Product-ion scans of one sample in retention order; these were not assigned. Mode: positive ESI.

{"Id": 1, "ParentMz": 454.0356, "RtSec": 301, "msms": [[48.937,119],[95.052,127],[152.005,115],[207.150,119],[211.083,172],[212.092,121],[214.062,136],[225.982,119],[230.157,157],[235.089,115],[236.064,112],[238.038,121],[250.055,112],[251.081,999],[252.085,267],[260.122,121],[276.151,131],[279.078,187],[280.076,161],[293.099,125],[294.015,119],[294.073,127],[368.063,144],[381.020,114],[412.022,225],[414.019,127],[422.720,114],[454.032,223]]}

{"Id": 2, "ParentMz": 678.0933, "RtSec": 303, "msms": [[197.138,138],[202.112,135],[237.058,133],[247.146,118],[251.081,181],[251.137,135],[278.240,116],[288.117,127],[293.054,999],[293.752,125],[294.061,173],[295.069,146],[311.067,778],[312.073,234],[372.125,142],[381.036,116],[381.164,127],[381.210,166],[394.185,129],[407.216,133],[412.022,205],[414.020,256],[499.132,138],[517.144,144],[520.224,116],[564.901,140],[593.226,151],[612.830,149]]}

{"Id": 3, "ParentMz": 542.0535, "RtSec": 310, "msms": [[153.000,148],[191.081,146],[210.068,155],[211.070,139],[231.029,135],[270.089,300],[271.090,157],[276.090,117],[291.076,109],[304.083,211],[320.082,161],[333.045,106],[335.065,322],[345.090,121],[347.094,139],[348.078,154],[352.947,180],[355.945,174],[361.081,153],[363.098,99],[379.033,177],[381.032,269],[388.095,104],[406.103,999],[407.105,256],[410.112,201],[444.928,121],[485.036,99]]}

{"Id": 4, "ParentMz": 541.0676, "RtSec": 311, "msms": [[191.082,165],[210.061,122],[211.072,129],[249.995,75],[256.031,118],[270.085,437],[274.092,89],[303.080,82],[304.085,156],[318.090,198],[320.077,127],[331.075,101],[333.052,108],[335.064,131],[336.072,100],[338.224,76],[346.082,173],[347.088,176],[348.082,231],[352.943,94],[363.096,131],[380.030,102],[381.030,105],[404.091,186],[406.101,999],[407.109,220],[456.053,84],[539.311,86]]}

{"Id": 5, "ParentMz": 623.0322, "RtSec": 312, "msms": [[125.990,110],[204.969,67],[206.972,101],[211.086,109],[245.977,77],[250.791,65],[267.940,81],[272.943,69],[274.939,94],[289.947,108],[311.936,70],[331.952,194],[351.956,87],[353.959,76],[358.063,65],[393.966,148],[413.977,222],[415.979,114],[455.984,106],[475.996,210],[477.990,307],[478.997,122],[540.006,848],[541.004,93],[558.019,476],[597.748,66],[602.021,64],[623.034,999]]}

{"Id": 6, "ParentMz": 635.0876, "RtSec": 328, "msms": [[69.049,35],[73.929,31],[211.089,40],[219.067,31],[287.081,76],[311.820,32],[347.051,36],[355.070,83],[362.150,31],[383.066,999],[384.069,191],[385.067,56],[401.079,75],[402.158,35],[446.149,34],[472.129,88],[473.141,42],[518.027,117],[519.031,39],[520.029,104],[589.083,87],[590.089,44],[591.088,37],[609.099,44]]}

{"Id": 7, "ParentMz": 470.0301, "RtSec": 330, "msms": [[45.962,162],[120.048,190],[162.053,121],[210.927,140],[227.104,150],[237.061,259],[239.076,155],[244.170,205],[246.925,155],[253.196,131],[259.091,121],[262.755,193],[267.080,124],[270.162,166],[272.832,117],[275.079,147],[280.087,155],[287.089,117],[292.160,131],[293.058,999],[294.054,195],[311.067,768],[319.069,119],[332.983,171],[338.081,126],[343.225,133],[407.253,126],[423.183,140]]}

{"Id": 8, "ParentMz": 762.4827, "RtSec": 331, "msms": [[184.074,33],[244.169,419],[245.174,44],[260.164,999],[261.169,149]]}

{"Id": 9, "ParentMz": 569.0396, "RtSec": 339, "msms": [[142.954,38],[172.947,40],[181.047,42],[183.147,36],[191.080,68],[228.082,45],[240.029,41],[286.056,43],[300.103,36],[334.107,43],[338.090,41],[350.093,101],[353.087,41],[364.076,36],[377.074,37],[378.087,79],[390.092,68],[392.074,112],[406.085,61],[409.160,82],[417.064,68],[417.089,56],[433.972,39],[434.076,999],[435.080,192],[436.081,67],[438.108,45],[569.036,43]]}

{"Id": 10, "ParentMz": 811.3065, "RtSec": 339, "msms": [[117.999,79],[120.066,109],[121.067,83],[143.023,113],[151.010,92],[184.071,152],[184.090,79],[225.089,79],[229.064,72],[328.108,78],[348.066,75],[351.214,72],[353.201,71],[371.197,72],[409.159,126],[410.168,154],[425.134,999],[426.144,104],[427.130,131],[427.274,72],[435.095,76],[435.954,78],[469.976,76],[482.744,76],[497.947,75],[498.151,78],[583.251,73],[595.024,69]]}

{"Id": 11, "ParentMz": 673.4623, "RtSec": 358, "msms": [[117.092,142],[202.912,160],[254.130,135],[269.222,129],[272.139,129],[281.209,124],[289.007,179],[294.752,120],[298.281,140],[300.010,117],[317.212,129],[318.213,122],[319.225,241],[320.995,228],[331.992,153],[333.994,228],[337.233,337],[341.206,567],[342.211,326],[357.194,133],[359.216,999],[360.217,270],[360.669,115],[363.172,120],[377.969,124],[378.205,131],[400.092,131],[652.627,122]]}

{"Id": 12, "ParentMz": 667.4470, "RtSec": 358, "msms": [[113.928,60],[203.147,57],[213.115,56],[229.117,51],[255.056,52],[270.993,57],[277.140,46],[302.049,46],[317.182,63],[332.197,51],[335.193,118],[337.233,69],[338.232,46],[351.223,51],[352.109,56],[352.210,999],[353.209,304],[354.207,98],[355.209,50],[371.207,57],[410.166,52],[411.149,50],[423.191,47],[477.048,51],[560.257,47],[621.621,55],[622.022,108],[631.422,143]]}

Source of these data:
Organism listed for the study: Homo sapiens
MS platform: maXis
Preparation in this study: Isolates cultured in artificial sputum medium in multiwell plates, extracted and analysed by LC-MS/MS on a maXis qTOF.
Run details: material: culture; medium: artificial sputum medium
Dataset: CF Strains ASM Media
